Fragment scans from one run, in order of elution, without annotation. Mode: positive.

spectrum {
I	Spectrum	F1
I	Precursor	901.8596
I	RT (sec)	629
- Mz=263.237, intensity=2
- Mz=339.288, intensity=3
- Mz=551.502, intensity=2
- Mz=552.504, intensity=5
- Mz=575.502, intensity=3
- Mz=576.506, intensity=5
- Mz=577.517, intensity=9
- Mz=578.521, intensity=16
- Mz=599.503, intensity=6
- Mz=600.504, intensity=11
- Mz=601.517, intensity=57
- Mz=602.521, intensity=100
- Mz=603.533, intensity=31
- Mz=604.537, intensity=58
- Mz=605.545, intensity=4
- Mz=606.552, intensity=6
- Mz=627.533, intensity=9
- Mz=628.537, intensity=20
- Mz=630.554, intensity=4
- Mz=866.765, intensity=6
- Mz=884.777, intensity=35
- Mz=898.920, intensity=2
}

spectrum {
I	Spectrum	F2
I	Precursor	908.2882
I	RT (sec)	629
- Mz=579.539, intensity=6
- Mz=601.547, intensity=5
- Mz=602.520, intensity=7
- Mz=603.524, intensity=8
- Mz=603.827, intensity=9
- Mz=604.545, intensity=4
- Mz=604.838, intensity=19
- Mz=605.843, intensity=11
- Mz=606.852, intensity=10
- Mz=607.854, intensity=9
- Mz=608.867, intensity=5
- Mz=609.879, intensity=3
- Mz=610.869, intensity=6
- Mz=624.504, intensity=6
- Mz=625.516, intensity=3
- Mz=628.542, intensity=5
- Mz=650.509, intensity=2
- Mz=810.697, intensity=2
- Mz=884.814, intensity=5
- Mz=904.869, intensity=3
- Mz=906.762, intensity=8
- Mz=908.288, intensity=100
}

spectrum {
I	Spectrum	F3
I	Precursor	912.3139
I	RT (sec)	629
- Mz=606.843, intensity=2
- Mz=607.855, intensity=18
- Mz=608.856, intensity=22
- Mz=609.863, intensity=20
- Mz=610.872, intensity=15
- Mz=611.877, intensity=10
- Mz=612.888, intensity=6
- Mz=613.892, intensity=2
- Mz=825.584, intensity=1
- Mz=830.740, intensity=1
- Mz=854.719, intensity=1
- Mz=912.314, intensity=100
}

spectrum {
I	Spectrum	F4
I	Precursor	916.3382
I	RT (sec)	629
- Mz=610.872, intensity=6
- Mz=611.877, intensity=53
- Mz=612.884, intensity=49
- Mz=613.889, intensity=19
- Mz=614.890, intensity=2
- Mz=913.419, intensity=1
- Mz=916.337, intensity=100
}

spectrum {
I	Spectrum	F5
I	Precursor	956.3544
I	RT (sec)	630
- Mz=59.064, intensity=3
- Mz=605.526, intensity=4
- Mz=614.476, intensity=3
- Mz=645.466, intensity=3
- Mz=673.494, intensity=3
- Mz=956.358, intensity=100
}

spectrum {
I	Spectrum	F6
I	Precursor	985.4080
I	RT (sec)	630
- Mz=86.077, intensity=1
- Mz=88.111, intensity=15
- Mz=184.074, intensity=1
- Mz=985.398, intensity=100
}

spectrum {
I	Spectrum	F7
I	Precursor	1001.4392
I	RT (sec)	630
- Mz=102.129, intensity=8
- Mz=119.021, intensity=1
- Mz=300.327, intensity=18
- Mz=655.559, intensity=4
- Mz=656.559, intensity=6
- Mz=700.533, intensity=3
- Mz=704.611, intensity=3
- Mz=829.719, intensity=5
- Mz=855.772, intensity=4
- Mz=919.297, intensity=17
- Mz=1001.440, intensity=100
}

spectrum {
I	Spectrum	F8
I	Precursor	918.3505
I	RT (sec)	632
- Mz=612.884, intensity=11
- Mz=613.890, intensity=89
- Mz=614.895, intensity=12
- Mz=915.420, intensity=1
- Mz=918.350, intensity=100
}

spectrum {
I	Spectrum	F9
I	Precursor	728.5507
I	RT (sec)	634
- Mz=149.132, intensity=1
- Mz=292.301, intensity=3
- Mz=305.285, intensity=1
- Mz=308.286, intensity=1
- Mz=339.290, intensity=37
- Mz=383.358, intensity=1
- Mz=383.373, intensity=1
- Mz=390.276, intensity=18
- Mz=462.296, intensity=2
- Mz=464.310, intensity=1
- Mz=548.533, intensity=2
- Mz=587.538, intensity=5
- Mz=587.566, intensity=1
- Mz=630.612, intensity=1
- Mz=710.525, intensity=1
- Mz=710.564, intensity=3
- Mz=710.607, intensity=1
- Mz=728.553, intensity=100
}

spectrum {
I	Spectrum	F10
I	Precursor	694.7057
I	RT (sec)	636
- Mz=165.166, intensity=1
- Mz=263.283, intensity=1
- Mz=281.283, intensity=3
- Mz=282.316, intensity=4
- Mz=319.337, intensity=2
- Mz=323.333, intensity=6
- Mz=337.350, intensity=4
- Mz=338.378, intensity=1
- Mz=338.392, intensity=1
- Mz=370.372, intensity=1
- Mz=371.375, intensity=2
- Mz=379.389, intensity=6
- Mz=407.243, intensity=1
- Mz=579.535, intensity=100
- Mz=606.642, intensity=1
- Mz=634.655, intensity=7
- Mz=676.696, intensity=13
- Mz=677.510, intensity=3
- Mz=694.705, intensity=99
}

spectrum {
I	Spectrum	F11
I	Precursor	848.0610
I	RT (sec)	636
- Mz=547.477, intensity=27
- Mz=548.477, intensity=34
- Mz=549.464, intensity=10
- Mz=549.498, intensity=27
- Mz=550.514, intensity=20
- Mz=573.459, intensity=8
- Mz=573.489, intensity=25
- Mz=574.479, intensity=25
- Mz=575.496, intensity=38
- Mz=575.517, intensity=32
- Mz=576.497, intensity=100
- Mz=577.513, intensity=51
- Mz=591.516, intensity=7
- Mz=662.583, intensity=8
- Mz=662.619, intensity=33
- Mz=746.809, intensity=29
- Mz=760.579, intensity=6
- Mz=760.612, intensity=8
- Mz=760.819, intensity=53
- Mz=830.720, intensity=11
- Mz=830.749, intensity=7
- Mz=830.898, intensity=7
}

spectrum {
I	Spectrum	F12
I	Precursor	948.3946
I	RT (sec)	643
- Mz=564.644, intensity=2
- Mz=565.646, intensity=1
- Mz=611.871, intensity=5
- Mz=611.893, intensity=2
- Mz=612.852, intensity=1
- Mz=612.890, intensity=8
- Mz=613.858, intensity=1
- Mz=613.898, intensity=2
- Mz=642.901, intensity=1
- Mz=642.953, intensity=1
- Mz=643.931, intensity=14
- Mz=643.959, intensity=5
- Mz=644.942, intensity=14
- Mz=645.949, intensity=6
- Mz=912.572, intensity=1
- Mz=933.772, intensity=2
- Mz=933.800, intensity=2
- Mz=948.395, intensity=100
}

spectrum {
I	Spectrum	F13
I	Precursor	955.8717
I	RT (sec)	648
- Mz=269.228, intensity=1
- Mz=287.237, intensity=2
- Mz=564.642, intensity=61
- Mz=565.644, intensity=100
- Mz=579.533, intensity=1
- Mz=580.538, intensity=1
- Mz=605.539, intensity=1
- Mz=606.545, intensity=2
- Mz=608.569, intensity=1
- Mz=627.535, intensity=2
- Mz=628.537, intensity=4
- Mz=631.564, intensity=1
- Mz=632.560, intensity=2
- Mz=633.582, intensity=5
- Mz=634.585, intensity=12
- Mz=653.549, intensity=2
- Mz=654.554, intensity=6
- Mz=655.564, intensity=2
- Mz=656.565, intensity=4
- Mz=682.584, intensity=2
- Mz=938.819, intensity=9
}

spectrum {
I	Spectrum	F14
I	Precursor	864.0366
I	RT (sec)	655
- Mz=535.501, intensity=1
- Mz=538.529, intensity=2
- Mz=562.510, intensity=2
- Mz=563.539, intensity=40
- Mz=564.542, intensity=75
- Mz=565.552, intensity=1
- Mz=577.518, intensity=10
- Mz=578.522, intensity=15
- Mz=579.531, intensity=1
- Mz=588.669, intensity=1
- Mz=589.553, intensity=40
- Mz=590.556, intensity=100
- Mz=591.574, intensity=4
- Mz=592.574, intensity=7
- Mz=603.521, intensity=2
- Mz=603.543, intensity=2
- Mz=604.529, intensity=4
- Mz=617.588, intensity=1
- Mz=618.599, intensity=3
- Mz=846.803, intensity=24
- Mz=846.886, intensity=2
}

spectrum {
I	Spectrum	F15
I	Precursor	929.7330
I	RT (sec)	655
- Mz=80.950, intensity=1
- Mz=579.547, intensity=2
- Mz=580.526, intensity=3
- Mz=581.544, intensity=5
- Mz=601.503, intensity=1
- Mz=601.530, intensity=1
- Mz=602.533, intensity=2
- Mz=606.546, intensity=1
- Mz=630.547, intensity=2
- Mz=631.566, intensity=1
- Mz=632.544, intensity=1
- Mz=632.590, intensity=1
- Mz=864.576, intensity=1
- Mz=871.690, intensity=1
- Mz=871.769, intensity=55
- Mz=871.900, intensity=1
- Mz=912.815, intensity=1
- Mz=926.776, intensity=1
- Mz=929.730, intensity=100
}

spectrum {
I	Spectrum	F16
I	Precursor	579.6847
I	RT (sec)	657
- Mz=253.252, intensity=5
- Mz=301.142, intensity=100
}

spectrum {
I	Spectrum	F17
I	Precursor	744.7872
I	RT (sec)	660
- Mz=339.289, intensity=2
- Mz=353.295, intensity=1
- Mz=354.406, intensity=1
- Mz=369.351, intensity=3
- Mz=603.532, intensity=11
- Mz=603.578, intensity=1
- Mz=629.545, intensity=3
- Mz=629.576, intensity=1
- Mz=744.792, intensity=100
}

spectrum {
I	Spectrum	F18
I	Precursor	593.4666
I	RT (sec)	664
- Mz=284.331, intensity=17
- Mz=340.393, intensity=17
- Mz=341.397, intensity=14
- Mz=591.785, intensity=100
}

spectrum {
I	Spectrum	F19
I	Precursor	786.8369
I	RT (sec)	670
- Mz=184.075, intensity=12
- Mz=185.076, intensity=1
- Mz=207.997, intensity=1
- Mz=394.353, intensity=1
- Mz=395.353, intensity=1
- Mz=508.586, intensity=3
- Mz=508.609, intensity=1
- Mz=534.563, intensity=1
- Mz=588.584, intensity=1
- Mz=592.668, intensity=1
- Mz=601.540, intensity=1
- Mz=606.624, intensity=3
- Mz=624.628, intensity=3
- Mz=645.616, intensity=1
- Mz=688.622, intensity=1
- Mz=699.475, intensity=1
- Mz=728.577, intensity=1
- Mz=768.612, intensity=1
- Mz=768.645, intensity=2
- Mz=768.678, intensity=1
- Mz=768.787, intensity=1
- Mz=786.842, intensity=100
}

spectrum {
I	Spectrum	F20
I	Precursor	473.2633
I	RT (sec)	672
- Mz=59.063, intensity=12
- Mz=88.114, intensity=4
- Mz=189.008, intensity=1
- Mz=249.081, intensity=1
- Mz=301.143, intensity=4
- Mz=305.126, intensity=3
- Mz=357.152, intensity=3
- Mz=361.203, intensity=7
- Mz=377.123, intensity=1
- Mz=378.915, intensity=4
- Mz=412.944, intensity=1
- Mz=413.036, intensity=2
- Mz=413.191, intensity=3
- Mz=413.265, intensity=20
- Mz=413.346, intensity=2
- Mz=414.269, intensity=2
- Mz=415.280, intensity=1
- Mz=417.237, intensity=2
- Mz=417.263, intensity=2
- Mz=438.937, intensity=2
- Mz=456.345, intensity=2
- Mz=473.262, intensity=100
}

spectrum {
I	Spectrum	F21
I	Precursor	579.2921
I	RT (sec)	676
- Mz=301.141, intensity=100
- Mz=579.292, intensity=18
}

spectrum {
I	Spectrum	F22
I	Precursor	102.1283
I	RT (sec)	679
- Mz=53.004, intensity=1
- Mz=57.073, intensity=2
- Mz=58.068, intensity=13
- Mz=60.048, intensity=78
- Mz=60.084, intensity=28
- Mz=61.066, intensity=1
- Mz=72.084, intensity=2
- Mz=74.098, intensity=7
- Mz=84.084, intensity=2
- Mz=102.128, intensity=100
}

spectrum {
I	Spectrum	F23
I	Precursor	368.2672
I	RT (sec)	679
- Mz=60.045, intensity=1
- Mz=88.113, intensity=100
- Mz=89.117, intensity=43
- Mz=90.119, intensity=7
- Mz=102.094, intensity=1
- Mz=199.964, intensity=3
- Mz=239.130, intensity=1
- Mz=302.147, intensity=6
- Mz=323.325, intensity=2
- Mz=323.965, intensity=2
- Mz=368.268, intensity=51
}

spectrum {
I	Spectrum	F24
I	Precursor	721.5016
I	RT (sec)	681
- Mz=59.062, intensity=12
- Mz=397.278, intensity=11
- Mz=451.224, intensity=27
- Mz=579.512, intensity=19
- Mz=580.539, intensity=63
- Mz=604.635, intensity=13
- Mz=606.550, intensity=100
- Mz=606.572, intensity=40
- Mz=620.692, intensity=14
- Mz=620.737, intensity=8
- Mz=623.476, intensity=12
- Mz=660.704, intensity=26
- Mz=663.718, intensity=18
- Mz=719.176, intensity=17
- Mz=719.222, intensity=11
}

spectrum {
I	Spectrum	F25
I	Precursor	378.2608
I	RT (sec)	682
- Mz=83.084, intensity=3
- Mz=83.091, intensity=11
- Mz=100.111, intensity=100
- Mz=102.126, intensity=18
- Mz=105.029, intensity=9
- Mz=218.052, intensity=33
- Mz=232.992, intensity=18
- Mz=248.992, intensity=14
- Mz=293.204, intensity=23
- Mz=295.175, intensity=15
- Mz=296.158, intensity=15
- Mz=319.878, intensity=11
- Mz=325.147, intensity=16
- Mz=325.218, intensity=32
- Mz=336.092, intensity=5
- Mz=337.304, intensity=16
}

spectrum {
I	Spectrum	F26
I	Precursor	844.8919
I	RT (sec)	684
- Mz=184.073, intensity=76
- Mz=547.473, intensity=7
- Mz=573.482, intensity=8
- Mz=659.598, intensity=100
- Mz=664.681, intensity=5
- Mz=690.646, intensity=5
- Mz=725.474, intensity=5
- Mz=785.202, intensity=5
- Mz=786.821, intensity=14
- Mz=786.851, intensity=41
- Mz=809.659, intensity=6
- Mz=826.875, intensity=14
- Mz=827.837, intensity=11
- Mz=844.901, intensity=60
}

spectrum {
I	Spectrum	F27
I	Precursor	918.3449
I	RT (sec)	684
- Mz=591.563, intensity=1
- Mz=591.576, intensity=1
- Mz=612.880, intensity=8
- Mz=613.891, intensity=74
- Mz=614.893, intensity=6
- Mz=619.591, intensity=4
- Mz=619.612, intensity=2
- Mz=633.572, intensity=1
- Mz=645.593, intensity=1
- Mz=645.618, intensity=3
- Mz=816.875, intensity=1
- Mz=831.570, intensity=6
- Mz=831.616, intensity=3
- Mz=901.859, intensity=1
- Mz=915.353, intensity=1
- Mz=918.346, intensity=100
}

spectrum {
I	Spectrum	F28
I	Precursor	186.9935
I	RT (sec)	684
- Mz=54.938, intensity=5
- Mz=85.946, intensity=9
- Mz=88.023, intensity=15
- Mz=98.977, intensity=4
- Mz=103.955, intensity=2
- Mz=104.993, intensity=100
- Mz=105.028, intensity=9
- Mz=113.974, intensity=29
- Mz=123.081, intensity=21
- Mz=127.957, intensity=50
- Mz=145.097, intensity=33
- Mz=145.967, intensity=22
- Mz=169.964, intensity=20
- Mz=169.972, intensity=12
- Mz=186.994, intensity=77
}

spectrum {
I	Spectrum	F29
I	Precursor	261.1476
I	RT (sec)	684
- Mz=97.997, intensity=13
- Mz=98.975, intensity=100
- Mz=99.976, intensity=43
- Mz=140.003, intensity=13
- Mz=140.999, intensity=19
- Mz=141.004, intensity=8
- Mz=142.042, intensity=30
- Mz=152.104, intensity=12
- Mz=159.037, intensity=12
- Mz=159.991, intensity=16
- Mz=160.011, intensity=8
- Mz=164.950, intensity=13
- Mz=200.998, intensity=9
- Mz=201.017, intensity=14
- Mz=201.071, intensity=37
- Mz=201.110, intensity=9
- Mz=219.077, intensity=10
- Mz=226.119, intensity=15
- Mz=242.968, intensity=64
- Mz=242.998, intensity=20
- Mz=243.212, intensity=10
- Mz=244.159, intensity=10
}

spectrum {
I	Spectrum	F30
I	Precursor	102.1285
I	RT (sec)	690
- Mz=53.005, intensity=1
- Mz=57.073, intensity=3
- Mz=58.068, intensity=11
- Mz=60.047, intensity=56
- Mz=60.084, intensity=33
- Mz=61.066, intensity=1
- Mz=72.083, intensity=2
- Mz=74.098, intensity=6
- Mz=84.082, intensity=1
- Mz=102.128, intensity=100
}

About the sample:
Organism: Mus musculus
Sample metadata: strain: C57BL/6; material: dorsal root ganglia; time: 16 weeks of age; treatment: control diet
Study: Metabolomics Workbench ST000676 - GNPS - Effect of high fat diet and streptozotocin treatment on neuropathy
